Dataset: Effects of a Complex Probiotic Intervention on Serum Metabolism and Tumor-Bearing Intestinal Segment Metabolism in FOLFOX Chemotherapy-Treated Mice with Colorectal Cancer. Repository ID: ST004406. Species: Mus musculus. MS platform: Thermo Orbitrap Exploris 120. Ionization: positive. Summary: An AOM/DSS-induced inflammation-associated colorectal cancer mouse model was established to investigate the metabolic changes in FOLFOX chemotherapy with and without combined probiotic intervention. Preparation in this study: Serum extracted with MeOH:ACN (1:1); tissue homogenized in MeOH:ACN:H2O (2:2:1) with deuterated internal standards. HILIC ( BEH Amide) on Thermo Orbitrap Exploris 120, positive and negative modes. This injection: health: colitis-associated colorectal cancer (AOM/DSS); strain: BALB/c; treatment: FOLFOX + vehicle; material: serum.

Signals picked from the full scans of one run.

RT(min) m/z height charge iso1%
1.23 181.999 2.3e5 - -
1.23 715.130 2.1e5 - -
1.23 311.548 1.9e5 - -
1.23 747.090 1.8e5 - -
1.23 347.000 1.7e5 - -
1.23 723.532 1.6e5 - -
1.23 143.064 1.5e5 - -
1.23 364.085 1.4e5 - -
1.23 722.534 1.4e5 - -
1.24 1190.096 3.2e6 1 16
1.24 1188.099 1.6e6 - -
1.24 450.048 1.1e6 - -
1.24 556.054 7.8e5 1 30
1.24 870.079 7.3e5 - -
1.24 343.006 5.5e5 - -
1.24 341.044 5.2e5 - -
1.24 234.040 4.1e5 - -
1.24 251.101 3.6e5 - -
1.24 1111.590 3.4e5 - -
1.24 417.555 3.3e5 - -
1.24 737.104 3.0e5 - -
1.24 365.550 2.2e5 - -
1.24 194.070 2.2e5 - -
1.24 714.565 2.1e5 - -
1.24 827.061 2.1e5 - -
1.24 449.049 2.1e5 - -
1.24 196.067 1.9e5 - -
1.24 132.677 1.7e5 - -
1.24 312.547 1.7e5 - -
1.24 476.373 1.6e5 - -
1.24 1029.090 1.6e5 - -
1.24 845.592 1.5e5 - -
1.25 102.128 2.3e6 - -
1.25 819.073 1.7e6 - -
1.25 175.001 6.4e5 - -
1.25 815.079 5.8e5 - -
1.25 982.077 5.7e5 - -
1.25 268.104 5.3e5 - -
1.25 210.134 4.5e5 - -
1.25 456.406 4.1e5 - -
1.25 183.035 3.1e5 - -
1.25 871.628 3.0e5 - -
1.25 105.090 2.8e5 - -
1.25 341.009 2.7e5 - -
1.25 505.048 2.7e5 - -
1.25 200.078 2.6e5 - -
1.25 228.122 2.6e5 - -
1.25 712.568 2.4e5 - -
1.25 612.183 2.1e5 - -
1.25 161.059 2.1e5 - -
1.25 183.996 2.0e5 - -
1.25 279.093 1.8e5 - -
1.25 86.071 1.8e5 - -
1.25 119.035 1.7e5 - -
1.25 899.659 1.7e5 - -
1.25 202.918 1.4e5 - -
1.25 394.048 1.4e5 - -
1.26 138.043 3.2e6 1 6
1.26 273.084 3.1e6 1 10
1.26 716.062 2.5e6 - -
1.26 159.028 1.1e6 - -
1.26 152.022 4.3e5 - -
1.26 1037.076 2.9e5 - -
1.26 452.045 2.9e5 - -
1.26 1118.578 2.2e5 - -
1.26 554.557 2.1e5 - -
1.26 610.055 1.6e5 - -
1.27 182.103 1.3e6 - -
1.27 159.076 8.4e5 - -
1.27 136.048 8.1e5 - -
1.27 86.096 8.1e5 - -
1.27 1116.583 4.7e5 - -
1.27 71.037 1.9e5 - -
1.27 144.032 1.7e5 - -
1.27 163.042 1.7e5 - -
1.27 157.076 1.4e5 - -
1.28 454.389 2.1e6 1 29
1.28 181.053 1.2e6 - -
1.28 129.066 9.2e5 - -
1.28 100.039 6.4e5 - -
1.28 84.081 4.1e5 - -
1.28 114.056 3.8e5 - -
1.28 371.167 3.5e5 - -
1.28 552.560 2.2e5 - -
1.28 170.970 2.1e5 - -
1.28 98.096 1.6e5 - -
1.28 457.408 1.6e5 - -
1.28 205.086 1.5e5 - -
1.28 286.044 1.4e5 - -
1.28 121.032 1.1e5 - -
1.29 112.050 8.0e5 - -
1.29 258.108 4.9e5 - -
1.29 472.342 4.8e5 1 36
1.29 820.070 2.2e5 - -
1.29 343.295 1.9e5 - -
1.29 474.357 1.3e5 - -
1.30 259.092 4.2e5 - -
1.30 137.060 2.1e5 - -
1.30 814.634 1.6e5 - -
1.30 132.899 1.4e5 - -
1.30 88.021 1.1e5 - -
1.32 999.079 2.9e5 - -
1.32 364.220 2.3e5 - -
1.32 149.071 1.4e5 - -
1.32 1116.081 1.3e5 - -
1.33 980.080 6.4e5 - -
1.33 263.103 4.6e5 - -
1.33 442.389 2.3e5 - -
1.33 482.324 1.9e5 - -
1.33 310.550 1.5e5 - -
1.33 716.559 1.3e5 - -
1.33 441.377 1.2e5 - -
1.34 186.944 2.4e5 - -
1.34 999.744 1.7e5 - -
1.34 143.081 1.4e5 - -
1.34 307.108 1.2e5 - -
1.35 451.361 1.9e5 - -
1.35 927.075 1.6e5 - -
1.35 208.097 1.6e5 - -
1.35 880.065 1.3e5 - -
1.35 89.619 1.0e5 - -
1.35 98.071 9.2e4 - -
1.36 448.342 3.5e6 1 31
1.36 981.410 1.7e5 - -
1.36 1115.081 1.3e5 - -
1.36 473.554 1.2e5 - -
1.36 627.535 1.2e5 - -
1.37 440.373 3.4e5 - -
1.37 173.085 2.0e5 - -
1.37 244.190 1.9e5 - -
1.37 1119.577 1.4e5 - -
1.37 394.048 1.3e5 - -
1.37 979.415 1.2e5 - -
1.37 87.512 9.9e4 - -
1.38 187.225 1.8e5 - -
1.38 500.055 1.5e5 - -
1.38 908.078 1.4e5 - -
1.38 1109.592 1.2e5 - -
1.38 819.740 1.1e5 - -
1.38 861.683 1.0e5 - -
1.39 158.117 1.4e6 - -
1.39 452.374 1.0e6 1 31
1.39 1071.083 1.5e5 - -
1.39 471.557 1.4e5 - -
1.39 997.083 1.4e5 - -
1.39 86.175 1.4e5 - -
1.39 910.741 1.3e5 - -
1.40 775.575 3.3e6 1 50
1.40 1036.078 3.2e5 - -
1.40 978.747 1.1e5 - -
1.41 450.359 5.2e5 - -
1.41 183.051 3.4e5 - -
1.41 871.576 1.6e5 - -
1.41 231.087 1.3e5 - -
1.43 226.082 1.6e6 - -
1.43 997.746 2.0e5 - -
1.43 608.391 1.9e5 - -
1.43 1029.089 1.1e5 - -
1.44 90.410 1.4e6 - -
1.44 998.413 1.9e5 - -
1.44 98.071 9.0e4 - -
1.45 831.637 1.3e6 - -
1.45 829.620 7.0e5 - -
1.45 89.290 2.5e5 - -
1.45 805.720 1.5e5 - -
1.45 802.594 1.5e5 - -
1.46 90.186 8.3e5 - -
1.46 446.326 5.4e5 1 37
1.46 827.603 3.3e5 1 58
1.46 1034.082 3.2e5 - -
1.46 980.745 2.0e5 - -
1.46 227.085 1.8e5 - -
1.46 358.277 8.9e4 - -
1.47 611.185 2.8e5 - -
1.47 338.342 1.4e5 - -
1.47 89.402 1.3e5 - -
1.47 121.032 1.1e5 - -
1.47 279.093 1.0e5 - -
1.48 833.652 2.4e6 1 51
1.48 89.738 2.1e6 - -
1.48 90.521 1.3e6 - -
1.48 89.514 9.4e5 - -
1.48 414.358 8.7e5 1 28
1.48 832.640 7.2e5 - -
1.48 89.625 4.6e5 - -
1.48 801.589 2.7e5 - -
1.48 819.638 2.2e5 - -
1.48 273.102 2.2e5 - -
1.48 845.593 2.0e5 - -
1.48 773.559 1.6e5 - -
1.48 838.683 1.4e5 - -
1.48 808.563 1.3e5 - -
1.48 594.376 1.2e5 - -
1.48 438.379 1.2e5 - -
1.48 859.668 1.0e5 - -
1.49 198.062 1.1e6 - -
1.49 89.849 1.1e6 - -
1.49 830.624 4.2e5 - -
1.49 412.342 4.1e5 1 28
1.49 839.700 3.3e5 1 60
1.49 290.129 2.9e5 - -
1.49 792.611 1.8e5 - -
1.49 88.050 1.7e5 - -
1.49 843.576 1.1e5 - -
1.50 90.410 3.1e6 - -
1.50 176.078 4.4e5 - -
1.50 203.015 3.6e5 - -
1.50 181.033 3.3e5 - -
1.50 821.653 2.5e5 - -
1.50 130.086 1.8e5 - -
1.50 871.591 1.3e5 - -
1.51 89.738 2.1e6 - -
1.51 794.626 3.6e5 - -
1.51 147.092 2.9e5 - -
1.51 872.586 1.7e5 - -
1.51 218.989 1.2e5 - -
1.51 229.081 1.0e5 - -
1.51 228.196 8.9e4 - -
1.53 166.072 3.5e6 1 6
1.53 116.045 1.6e6 - -
1.53 422.327 1.3e6 1 28
1.53 779.606 1.2e6 1 47
1.53 827.702 8.1e5 1 43
1.53 791.605 3.6e5 - -
1.53 73.040 1.8e5 - -
1.53 131.056 1.3e5 - -
1.53 131.081 1.2e5 - -
1.54 116.107 4.3e5 - -
1.54 814.768 2.2e5 - -
1.54 820.639 1.5e5 - -
1.54 204.086 1.5e5 - -
1.54 420.311 1.4e5 - -
1.54 307.107 9.4e4 - -
1.55 835.666 2.1e6 1 54
1.55 793.622 6.6e5 - -
1.55 1114.086 2.1e5 - -
1.55 313.139 1.9e5 - -
1.55 997.082 1.4e5 - -
1.55 846.597 1.3e5 - -
1.56 78.399 2.0e6 - -
1.56 825.684 3.7e5 1 47
1.56 720.609 2.3e5 - -
1.56 795.632 1.7e5 - -
1.56 356.262 1.7e5 - -
1.56 822.655 1.6e5 1 76
1.56 203.423 8.8e4 - -
1.57 90.297 1.1e6 - -
1.57 851.638 3.8e5 1 59
1.57 744.551 1.3e5 - -
1.57 110.071 9.7e4 - -
1.58 90.521 2.0e6 - -
1.58 271.092 5.2e5 - -
1.58 90.633 4.6e5 - -
1.58 705.654 2.4e5 - -
1.58 849.625 1.9e5 1 52
1.58 365.550 1.3e5 - -
1.59 90.186 2.2e6 - -
1.59 394.295 1.4e6 1 22
1.59 797.653 1.4e6 - -
1.59 782.624 1.3e6 - -
1.59 133.072 9.5e5 - -
1.59 87.295 8.2e5 - -
1.59 87.407 3.7e5 - -
1.59 88.853 3.4e5 - -
1.59 89.962 2.0e5 - -
1.59 706.675 1.7e5 - -
1.59 820.405 1.6e5 - -
1.59 88.964 1.5e5 - -
1.59 301.139 1.4e5 - -
1.59 709.603 1.4e5 - -
1.59 1087.417 1.3e5 - -
1.59 785.747 1.2e5 - -
1.59 812.593 1.2e5 - -
1.59 86.847 9.0e4 - -
1.60 102.128 2.9e6 1 7
1.60 78.399 2.5e6 - -
1.60 78.511 1.1e6 - -
1.60 302.088 5.7e5 - -
1.60 131.081 1.2e5 - -
1.60 979.413 1.2e5 - -
1.60 790.678 1.0e5 - -
1.60 366.549 9.6e4 - -
1.60 132.677 9.0e4 - -
1.61 78.175 1.7e6 - -
1.61 464.387 3.2e5 - -
1.61 205.086 1.3e5 - -
1.63 81.290 2.0e6 - -
1.63 386.327 4.8e5 1 24
1.63 981.410 1.6e5 - -
1.63 1110.588 1.5e5 - -
1.63 712.570 1.3e5 - -
1.64 130.065 6.5e5 - -
1.64 384.311 1.8e5 - -
1.64 977.085 1.4e5 - -
1.64 88.021 1.3e5 - -
1.64 179.064 1.3e5 - -
1.65 78.287 2.1e6 - -
1.65 312.130 1.7e5 - -
1.65 311.549 1.4e5 - -
1.65 88.112 1.3e5 - -
1.66 126.022 8.6e5 - -
1.66 168.032 8.6e5 - -
1.67 81.066 2.5e6 - -
1.67 139.050 2.0e6 - -
1.67 76.039 1.8e6 - -
1.67 121.039 8.5e5 - -
1.68 781.621 2.9e6 - -
1.68 771.639 1.6e6 1 59
1.68 708.594 1.4e6 - -
1.68 773.652 1.3e6 - -
1.68 112.050 1.0e6 - -
1.68 392.279 8.4e5 - -
1.68 84.181 8.1e5 - -
1.68 803.664 8.1e5 - -
1.68 902.572 6.0e5 - -
1.68 84.405 5.0e5 - -
1.68 87.071 4.1e5 - -
1.68 83.957 4.0e5 - -
1.68 84.292 3.9e5 - -
1.69 769.561 2.9e6 1 43
1.69 677.561 2.9e6 1 39
1.69 81.178 2.0e6 - -
1.69 751.577 1.4e6 - -
1.69 767.541 1.4e6 - -
1.69 298.114 1.3e6 - -
1.69 81.513 1.3e6 - -
1.69 536.406 1.0e6 - -
1.69 784.586 9.8e5 - -
1.69 777.495 9.3e5 - -
1.69 739.575 9.0e5 - -
1.69 835.605 8.2e5 - -
1.69 358.295 7.9e5 - -
1.69 80.842 7.7e5 - -
1.69 808.582 6.1e5 - -
1.69 82.847 4.5e5 - -
1.69 82.504 4.2e5 - -
1.69 80.953 3.9e5 - -
1.70 1079.862 1.0e6 2 101
1.70 115.086 1.0e6 - -
1.70 578.420 7.6e5 - -
1.70 713.559 5.5e5 - -
1.70 580.363 3.9e5 - -
1.70 99.092 2.8e5 - -
1.71 1066.855 2.7e6 - -
1.71 703.107 1.3e6 - -
1.71 736.565 1.3e6 2 70
1.71 761.585 1.2e6 - -
1.71 781.550 9.3e5 - -
1.71 70.065 4.3e5 - -
1.71 90.055 3.5e5 - -
1.72 714.564 2.7e6 2 80
1.72 1065.852 2.5e6 2 117
1.72 77.950 1.6e6 - -
1.72 79.733 1.4e6 - -
1.72 1076.842 1.3e6 - -
1.72 176.147 7.4e5 - -
1.72 80.729 6.1e5 - -
1.72 573.376 5.9e5 - -
1.72 79.844 5.3e5 - -
1.74 302.215 3.0e6 - -
1.74 508.376 2.7e6 - -
1.74 739.512 2.4e6 - -
1.74 176.019 2.0e6 - -
1.74 78.510 2.0e6 - -
1.74 175.896 1.6e6 - -
1.74 699.539 8.9e5 - -
1.74 140.002 7.9e5 - -
1.74 371.766 7.6e5 - -
1.74 684.201 6.8e5 - -
1.75 704.066 2.1e6 - -
1.75 182.048 1.7e6 - -
1.75 788.615 1.6e6 - -
1.75 80.618 1.5e6 - -
1.75 724.058 1.1e6 - -
1.75 175.891 8.2e5 - -
1.75 410.290 7.0e5 - -
1.75 126.066 6.1e5 - -
1.75 1065.349 5.9e5 - -
1.76 807.570 1.3e6 - -
1.76 1073.329 1.2e6 2 163
1.76 82.393 1.0e6 - -
1.76 636.498 9.1e5 - -
1.76 721.542 8.4e5 - -
1.76 175.641 4.1e5 - -
1.77 571.354 2.4e6 - -
1.77 76.730 2.1e6 - -
1.77 724.548 1.6e6 - -
1.77 687.543 1.6e6 1 55
1.77 371.264 1.6e6 - -
1.77 634.482 1.2e6 - -
1.77 740.521 9.8e5 - -
1.77 811.604 8.6e5 - -
1.77 391.777 8.4e5 - -
1.77 86.096 7.9e5 - -
1.77 283.173 7.3e5 - -
1.77 174.102 6.6e5 - -
1.77 366.263 6.5e5 - -
1.77 76.841 3.9e5 - -
1.78 711.542 1.7e6 1 33
1.78 1135.668 1.7e6 1 64
